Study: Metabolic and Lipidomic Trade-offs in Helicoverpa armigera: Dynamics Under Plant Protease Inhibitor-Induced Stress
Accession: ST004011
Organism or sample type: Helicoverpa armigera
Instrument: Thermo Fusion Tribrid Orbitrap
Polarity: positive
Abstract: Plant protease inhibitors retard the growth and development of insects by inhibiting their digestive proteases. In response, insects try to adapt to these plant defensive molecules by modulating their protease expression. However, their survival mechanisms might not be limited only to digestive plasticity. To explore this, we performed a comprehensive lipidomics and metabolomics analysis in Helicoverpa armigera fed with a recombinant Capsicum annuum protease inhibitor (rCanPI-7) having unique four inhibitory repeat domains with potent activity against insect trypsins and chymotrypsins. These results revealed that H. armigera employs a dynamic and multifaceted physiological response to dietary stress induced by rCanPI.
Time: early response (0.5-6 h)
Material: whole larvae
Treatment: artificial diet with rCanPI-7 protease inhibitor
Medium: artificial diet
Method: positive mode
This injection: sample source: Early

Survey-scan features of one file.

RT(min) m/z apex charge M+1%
0.91 554.3419 1.1e6 1 30
0.91 371.2168 1.0e6 1 18
0.91 550.3106 8.3e5 1 28
0.91 500.3008 7.8e5 1 32
0.91 275.1986 3.8e5 1 20
0.91 349.1962 3.1e5 1 14
0.91 295.1286 3.1e5 1 18
0.91 448.3028 3.0e5 1 26
0.91 517.3271 2.8e5 1 32
0.91 532.3002 2.8e5 1 33
0.91 458.3447 2.6e5 1 25
0.91 329.2300 2.5e5 1 25
0.91 430.2922 2.2e5 1 33
0.91 465.2907 2.2e5 1 16
0.91 288.2514 2.2e5 - -
0.91 344.2408 2.1e5 - -
0.91 399.2827 2.0e5 - -
0.91 482.2906 1.6e5 1 36
0.91 391.1831 1.4e5 - -
0.91 300.3241 1.3e5 - -
0.91 363.2982 1.3e5 1 26
0.91 464.2802 1.2e5 - -
0.91 576.3240 1.2e5 - -
0.91 536.2931 1.2e5 - -
0.91 424.2860 1.1e5 - -
0.91 504.2691 1.1e5 - -
0.91 307.1884 1.1e5 - -
0.91 347.1596 9.9e4 - -
0.91 474.2586 9.9e4 - -
0.91 572.2921 9.6e4 - -
0.91 510.3393 9.0e4 - -
0.91 512.2951 8.3e4 - -
0.91 490.2534 7.5e4 - -
0.91 412.2818 6.6e4 - -
0.91 461.2382 6.3e4 - -
0.91 267.1936 6.2e4 - -
0.91 538.2566 6.2e4 - -
0.91 265.1780 6.0e4 - -
0.91 279.1548 5.9e4 - -
0.91 513.2428 5.7e4 - -
0.91 516.3055 5.7e4 - -
0.91 492.3135 5.4e4 - -
0.91 377.1700 5.1e4 - -
0.91 424.2150 4.3e4 - -
0.94 293.2090 1.1e6 1 15
0.94 311.2195 9.2e5 - -
0.94 372.2408 8.6e5 1 26
0.94 355.2430 7.9e5 1 18
0.94 351.2118 7.8e5 1 17
0.94 432.2351 7.3e5 1 25
0.94 447.2800 7.0e5 1 24
0.94 463.2539 6.8e5 1 23
0.94 431.2147 4.5e5 1 21
0.94 441.1281 4.3e5 1 21
0.94 401.2983 4.3e5 1 24
0.94 315.2508 4.3e5 - -
0.94 483.3397 3.7e5 1 32
0.94 281.1000 3.7e5 - -
0.94 331.2456 3.6e5 1 17
0.94 333.2613 2.9e5 1 22
0.94 393.1647 1.9e5 - -
0.94 253.1392 1.6e5 - -
0.94 277.1892 1.5e5 - -
0.94 516.3286 1.5e5 - -
0.94 811.3042 1.4e5 - -
0.94 467.2010 1.4e5 - -
0.94 269.1131 1.4e5 - -
0.94 418.2196 1.3e5 - -
0.94 502.2401 1.3e5 - -
0.94 265.1051 1.2e5 - -
0.94 477.3028 1.0e5 - -
0.94 338.2667 1.0e5 - -
0.94 485.2357 9.9e4 - -
0.94 266.1499 9.9e4 - -
0.94 488.2953 9.7e4 - -
0.94 323.1597 9.5e4 - -
0.94 261.2194 9.4e4 - -
0.94 941.5047 9.3e4 - -
0.94 283.1156 8.0e4 - -
0.94 307.2246 7.9e4 - -
0.94 289.1779 7.8e4 - -
0.94 384.2718 7.6e4 - -
0.94 325.1753 7.6e4 - -
0.94 253.1781 7.2e4 - -
0.94 467.2983 7.1e4 - -
0.94 683.4667 7.0e4 - -
0.94 412.3029 6.7e4 - -
0.94 281.1700 6.6e4 - -
0.94 375.2092 6.5e4 - -
0.94 379.2565 6.1e4 - -
0.94 522.2821 6.0e4 - -
0.94 515.2587 6.0e4 - -
0.94 257.1883 6.0e4 - -
0.94 513.3979 5.9e4 - -
0.94 350.1898 5.6e4 - -
0.94 284.3292 5.3e4 - -
0.94 423.2327 5.3e4 - -
0.94 533.3372 5.3e4 2 47
0.94 302.2668 5.2e4 - -
0.94 402.2824 5.1e4 - -
0.94 371.2517 5.0e4 - -
0.94 783.5681 5.0e4 - -
0.94 409.2323 4.6e4 - -
0.94 878.5337 4.3e4 - -
0.94 347.1805 4.3e4 - -
0.97 260.2566 6.6e5 1 16
0.97 409.1594 4.5e5 1 31
0.97 267.1208 3.1e5 1 16
0.97 394.2328 1.9e5 - -
0.97 255.1475 1.1e5 - -
0.97 542.2828 8.3e4 - -
0.97 494.3292 7.0e4 - -
0.97 376.3031 6.7e4 - -
0.97 328.2459 6.1e4 - -
0.97 469.2617 5.7e4 - -
0.97 287.2197 4.9e4 - -
0.97 862.5380 4.5e4 - -
0.97 305.2090 4.3e4 - -
1.00 351.1907 6.8e5 - -
1.00 574.2870 5.7e5 - -
1.00 572.2712 5.2e5 1 28
1.00 556.2974 4.7e5 1 30
1.00 556.3574 4.1e5 - -
1.00 370.3290 2.8e5 - -
1.00 349.1752 2.4e5 1 17
1.00 408.3081 1.7e5 - -
1.00 369.2608 1.3e5 - -
1.03 518.3207 9.6e5 1 29
1.03 425.2271 8.0e5 1 22
1.03 348.3083 6.7e5 - -
1.03 558.3132 5.7e5 1 30
1.03 318.1889 5.3e5 - -
1.03 492.2689 4.5e5 1 25
1.03 409.2533 3.8e5 1 24
1.03 445.3241 3.2e5 - -
1.03 379.1856 2.6e5 - -
1.03 351.2505 2.5e5 - -
1.03 465.0237 2.4e5 - -
1.03 460.3604 1.8e5 - -
1.03 440.3342 1.8e5 - -
1.03 502.2879 1.5e5 - -
1.03 507.2322 9.9e4 - -
1.03 404.2980 7.0e4 - -
1.06 427.3137 1.1e6 1 34
1.06 423.2825 4.5e5 - -
1.06 476.2735 4.4e5 1 23
1.06 383.2169 2.8e5 - -
1.06 467.0208 2.5e5 - -
1.06 381.2012 2.4e5 - -
1.06 346.2564 1.8e5 - -
1.06 414.2125 1.1e5 - -
1.06 363.2116 1.0e5 - -
1.09 362.3240 1.2e6 1 24
1.09 453.1643 1.0e6 1 20
1.09 435.2114 7.9e5 1 28
1.09 274.2916 4.8e5 - -
1.09 503.3082 4.3e5 1 30
1.09 649.5221 4.2e5 - -
1.09 356.2535 2.9e5 - -
1.09 688.4744 2.3e5 - -
1.09 449.2957 1.3e5 - -
1.09 398.2387 1.3e5 - -
1.09 459.2458 9.8e4 - -
1.09 460.2664 9.7e4 - -
1.11 340.2797 1.1e6 1 19
1.11 275.6242 6.2e5 - -
1.11 272.9305 5.7e5 - -
1.11 275.2659 5.3e5 - -
1.11 341.1936 2.3e5 - -
1.11 397.2558 2.3e5 - -
1.11 414.2824 2.0e5 - -
1.11 437.1905 1.6e5 - -
1.11 285.1316 1.2e5 - -
1.11 423.2733 6.1e4 - -
1.14 274.2559 4.7e5 - -
1.14 371.2765 2.9e5 - -
1.14 274.2939 2.9e5 - -
1.14 419.2375 2.4e5 - -
1.14 274.3056 1.9e5 - -
1.14 470.2560 1.1e5 - -
1.14 372.3448 1.1e5 - -
1.17 644.4480 1.3e5 - -
1.17 274.0050 9.3e4 - -
1.20 411.2688 3.8e5 1 26
1.20 334.2928 3.1e5 - -
1.20 269.1633 2.7e5 - -
1.20 423.2114 2.5e5 - -
1.20 427.2429 2.3e5 1 38
1.20 442.3498 1.7e5 1 37
1.20 375.1542 1.4e5 - -
1.20 660.4557 1.3e5 - -
1.20 258.2770 1.2e5 - -
1.23 450.3184 5.9e5 1 26
1.23 329.2412 5.6e5 1 22
1.23 425.1462 4.5e5 1 28
1.23 367.2435 3.3e5 1 23
1.23 359.1803 2.9e5 - -
1.23 475.2902 2.8e5 1 24
1.23 619.2841 2.7e5 1 25
1.23 407.2376 2.7e5 1 26
